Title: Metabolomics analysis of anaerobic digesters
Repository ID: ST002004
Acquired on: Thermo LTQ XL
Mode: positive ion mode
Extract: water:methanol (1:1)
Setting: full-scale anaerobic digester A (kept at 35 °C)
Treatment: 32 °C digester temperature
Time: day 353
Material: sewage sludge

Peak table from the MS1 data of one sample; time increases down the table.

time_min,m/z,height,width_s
21.66,114.091,1.4e4,23
21.67,146.094,2.1e4,10
21.67,155.087,9.4e3,14
21.69,164.107,8.0e4,12
21.72,455.347,1.3e4,73
21.72,105.042,1.1e4,19
21.72,306.263,1.0e4,66
21.72,547.403,8.0e3,10
21.76,330.337,1.2e4,14
21.76,104.107,1.1e4,26
21.76,326.067,1.1e4,21
21.78,286.107,1.8e4,10
21.78,289.112,8.6e3,10
21.79,325.072,1.3e4,13
21.81,64.015,2.7e5,5
21.81,364.091,1.6e4,50
21.82,194.117,7.7e3,15
21.84,164.106,6.8e4,5
21.84,286.122,1.0e4,6
21.85,166.106,1.9e5,218
21.85,79.990,7.8e3,8
21.87,165.109,2.9e5,4
21.87,64.015,2.8e5,12
21.87,117.113,4.3e4,34
21.87,178.125,2.3e4,14
21.87,164.094,9.1e3,13
21.90,268.097,3.2e4,4
21.90,166.116,1.0e4,14
21.91,150.094,1.4e4,20
21.91,95.024,9.0e3,10
21.91,288.117,9.0e3,18
21.91,260.044,8.0e3,21
21.93,281.189,9.3e3,21
21.93,182.031,9.3e3,20
21.93,105.042,8.7e3,10
21.94,81.044,8.4e3,6
21.97,192.141,4.6e4,73
21.97,124.095,1.0e4,7
21.97,80.993,7.7e3,12
21.99,165.109,2.9e5,8
21.99,164.106,7.5e4,10
21.99,138.938,1.1e4,22
21.99,391.283,9.4e3,7
21.99,56.049,8.1e3,16
22.00,164.107,5.7e4,9
22.00,178.125,1.6e4,4
22.00,286.120,1.3e4,13
22.00,81.044,9.0e3,24
22.02,81.988,2.2e4,34
22.02,112.895,1.9e4,13
22.02,146.094,1.4e4,5
22.02,325.073,1.2e4,8
22.02,207.159,9.5e3,25
22.04,164.118,2.8e4,10
22.05,114.091,1.5e4,29
22.07,98.975,7.7e3,17
22.11,286.106,1.3e4,14
22.11,146.099,1.1e4,22
22.11,449.216,9.2e3,156
22.13,503.376,1.0e4,23
22.13,326.067,9.4e3,37
22.14,164.106,7.4e4,9
22.14,286.106,1.8e4,28
22.14,81.044,8.0e3,8
22.16,64.015,2.7e5,5
22.17,130.159,5.8e4,101
22.17,146.094,2.0e4,11
22.17,194.117,8.7e3,11
22.19,120.966,2.0e4,5
22.20,268.098,9.4e3,5
22.20,114.892,8.5e3,48
22.22,325.072,1.3e4,24
22.22,195.122,8.1e3,6
22.22,438.379,7.6e3,23
22.26,286.120,1.6e4,24
22.26,104.992,1.2e4,11
22.26,151.096,1.1e4,42
22.28,204.141,9.4e3,49
22.28,166.116,8.2e3,18
22.31,165.109,2.6e5,4
22.31,268.103,1.7e4,6
22.31,479.279,9.8e3,8
22.32,164.107,7.8e4,5
22.34,59.059,2.3e4,9
22.34,164.140,1.7e4,26
22.34,194.117,8.4e3,12
22.35,164.113,7.8e4,25
22.35,164.106,6.4e4,6
22.37,164.079,1.7e4,31
22.37,104.992,1.1e4,29
22.37,114.091,9.1e3,6
22.37,199.180,9.0e3,22
22.37,96.922,8.6e3,6
22.40,105.042,1.0e4,13
22.41,64.015,2.8e5,18
22.41,222.163,1.3e4,6
22.41,547.403,9.8e3,7
22.43,165.109,2.6e5,4
22.43,164.104,2.6e4,14
22.43,288.117,1.5e4,13
22.43,212.086,1.3e4,9
22.43,164.124,8.6e3,18
22.44,178.125,2.3e4,69
22.44,289.113,8.6e3,13
22.46,326.067,1.1e4,24
22.47,165.109,2.5e5,11
22.47,164.106,8.2e4,9
22.47,112.895,2.5e4,32
22.47,77.071,1.0e4,29
22.47,60.057,8.0e3,4
22.49,286.121,1.4e4,26
22.49,286.107,1.2e4,5
22.50,123.091,3.8e5,14
22.52,81.044,8.5e3,20
22.53,60.044,3.6e5,5
22.53,158.996,2.2e4,37
22.56,64.015,2.6e5,8
22.59,146.095,1.2e4,8
22.59,268.099,1.2e4,7
22.62,81.988,1.9e4,9
22.62,378.321,9.8e3,41
22.64,60.044,4.0e5,8
22.64,164.113,7.7e4,4
22.64,286.107,1.7e4,41
22.64,164.119,1.4e4,16
22.64,328.321,8.7e3,22
22.65,547.402,9.4e3,13
22.67,459.350,8.6e3,25
22.68,399.999,7.7e3,13
22.70,112.895,1.9e4,19
22.71,268.102,1.3e4,10
22.73,81.987,2.3e4,13
22.73,286.122,7.7e3,7
22.74,60.044,3.8e5,4
22.74,123.091,2.9e5,5
22.74,64.015,2.7e5,10
22.74,105.042,1.1e4,33
22.74,151.096,1.1e4,48
22.77,382.028,8.2e3,16
22.82,170.128,2.2e4,64
22.82,286.121,1.6e4,32
22.82,325.073,1.3e4,29
22.85,268.097,1.8e4,11
22.85,95.060,1.1e4,4
22.85,611.354,1.0e4,28
22.88,60.044,3.5e5,8
22.89,114.091,1.6e4,12
22.89,194.641,7.7e3,89
22.91,391.284,9.5e3,31
22.92,326.067,1.1e4,18
22.94,247.209,8.8e3,10
22.95,123.091,3.5e5,16
22.95,165.109,2.1e5,5
22.95,74.096,8.5e4,69
22.95,104.107,8.4e3,59
22.97,64.015,2.4e5,14
22.97,242.087,8.9e3,25
22.97,195.122,8.1e3,14
23.00,165.109,2.8e5,15
23.00,164.140,1.1e4,14
23.00,297.991,1.0e4,6
23.00,438.378,7.7e3,32
23.02,263.178,1.0e4,40
23.03,81.988,2.7e4,12
23.05,60.044,3.4e5,4
23.05,123.091,3.3e5,15
23.05,96.921,1.1e4,30
23.06,164.107,6.4e4,16
23.06,204.995,8.0e3,7
23.11,64.015,2.4e5,23
23.11,459.351,7.9e3,11
23.12,59.061,2.3e4,11
23.14,81.988,1.8e4,13
23.14,164.140,1.4e4,25
23.14,286.122,1.0e4,7
23.14,164.121,8.6e3,10
23.15,118.086,1.1e5,50
23.15,325.069,7.8e3,12
23.21,164.106,4.9e4,12
23.21,164.079,1.4e4,30
23.21,199.180,1.1e4,15
23.21,435.252,9.8e3,7
23.21,204.141,8.7e3,33
23.21,164.096,7.7e3,6
23.23,164.119,1.7e4,22
23.23,56.049,9.1e3,31
23.24,60.044,3.5e5,5
23.27,247.210,8.2e3,19
23.29,302.305,1.1e4,7
23.32,326.067,1.1e4,12
23.33,325.073,1.2e4,35
23.33,164.080,1.2e4,7
23.33,286.120,1.1e4,24
23.33,391.225,9.1e3,21
23.33,166.116,8.0e3,8
23.35,165.109,2.1e5,8
23.35,286.106,1.1e4,32
23.38,81.988,2.0e4,15
23.38,178.125,1.5e4,23
23.38,345.170,8.0e3,15
23.39,165.109,2.2e5,4
23.39,96.921,1.1e4,9
23.39,124.095,9.0e3,5
23.41,164.122,9.7e3,16
23.41,219.017,8.4e3,5
23.42,287.116,7.3e4,14
23.42,164.101,1.2e4,7
23.44,181.028,7.8e4,46
23.44,286.108,1.2e4,4
23.44,400.000,8.2e3,25
23.44,394.353,7.7e3,16
23.45,123.091,2.7e5,9
23.45,164.119,1.4e4,5
23.45,459.350,1.1e4,78
23.48,60.044,3.6e5,6
23.48,64.015,2.2e5,5
23.48,164.119,9.2e3,9
23.48,326.067,8.9e3,22
23.48,59.061,8.7e3,12
23.48,328.321,8.6e3,23
23.50,123.091,3.0e5,4
23.52,165.109,2.0e5,8
23.52,164.116,2.3e4,17
23.52,146.094,1.1e4,16
23.59,164.106,5.7e4,5
23.59,81.044,1.1e4,22
23.59,83.060,9.7e3,12
23.61,287.117,7.4e4,26
23.61,153.090,4.1e4,76
23.61,455.348,9.2e3,49
23.62,165.109,1.9e5,9
23.62,164.107,6.9e4,5
23.62,59.059,3.3e4,5
23.62,286.120,1.3e4,17
23.62,326.068,1.2e4,14
23.62,406.202,1.1e4,75
23.62,267.172,7.8e3,65
23.64,79.989,3.6e5,6
23.64,60.044,3.1e5,5
23.65,178.125,1.7e4,7
23.65,247.209,9.2e3,13
23.68,81.988,1.9e4,14
23.70,118.086,1.3e5,51
23.70,101.071,9.1e4,93
23.71,164.102,1.5e4,5
23.71,120.966,1.1e4,14
23.73,95.060,8.7e3,31
23.76,60.044,3.8e5,5
23.76,164.106,2.7e4,7
23.77,165.109,1.9e5,9
23.79,192.141,2.3e4,34
23.79,124.086,1.0e4,39
23.79,60.057,8.8e3,34
23.79,547.403,8.0e3,8
23.80,172.152,1.1e4,4
23.80,399.999,8.2e3,21
23.82,81.988,1.9e4,7
23.82,286.121,1.1e4,29
23.83,164.117,1.8e4,36
23.83,166.115,9.8e3,16
23.83,286.122,8.4e3,5
23.85,288.118,9.2e3,16
23.85,77.071,8.3e3,52
23.86,146.093,1.7e4,5
23.86,325.072,1.0e4,8
23.90,286.107,1.1e4,20
23.93,268.097,1.9e4,5
23.94,74.096,7.1e4,33
23.94,325.072,1.1e4,5
23.94,151.096,7.9e3,20
23.96,164.140,1.1e4,13
23.96,164.119,1.1e4,14
23.97,164.107,4.8e4,8
23.97,164.106,3.2e4,7
23.97,286.120,9.2e3,40
23.99,164.080,1.1e4,29
24.05,207.159,8.6e3,33
24.06,81.987,1.8e4,9
24.08,60.044,3.6e5,5
24.09,164.140,9.2e3,40
24.09,195.122,8.9e3,57
24.14,325.073,1.0e4,15
24.15,60.044,3.7e5,3
24.17,81.988,1.9e4,33
24.18,83.060,9.1e3,29
24.20,117.113,1.2e5,105
24.21,64.015,2.0e5,6
24.21,165.109,1.7e5,19
24.21,172.152,9.1e3,18
24.23,60.044,4.0e5,15
24.24,114.091,1.7e4,25
24.29,164.107,4.8e4,10
24.29,268.103,9.6e3,24
24.31,286.106,8.8e3,23
24.32,326.065,1.2e4,24
24.34,64.015,1.8e5,6
24.34,287.117,6.9e4,62
24.35,164.120,8.5e3,11
24.40,123.091,2.0e5,8
24.41,286.107,8.3e3,23
24.43,79.989,4.0e5,4
24.43,112.895,2.4e4,58
24.47,79.989,3.9e5,4
24.47,164.115,1.3e4,25
24.54,96.921,2.1e4,4
24.54,164.106,2.1e4,3
24.54,81.988,1.8e4,15
24.54,124.086,8.8e3,45
24.54,247.209,7.7e3,8
24.55,325.072,1.0e4,18
24.55,95.024,8.8e3,30
24.58,60.044,3.6e5,13
24.63,120.966,1.0e4,7
24.67,164.118,8.0e3,6
24.69,79.989,3.7e5,6
24.70,123.091,1.5e5,6
24.75,79.989,3.7e5,5
24.77,60.044,3.2e5,5
24.77,325.072,8.9e3,10
24.78,164.107,3.7e4,11
24.78,286.107,9.5e3,7
24.83,79.989,4.0e5,9
24.83,60.044,3.5e5,7
24.83,64.015,2.0e5,8
24.84,326.066,1.3e4,10
24.90,64.015,2.0e5,4
24.90,164.100,8.0e3,6
24.96,268.098,8.5e3,5
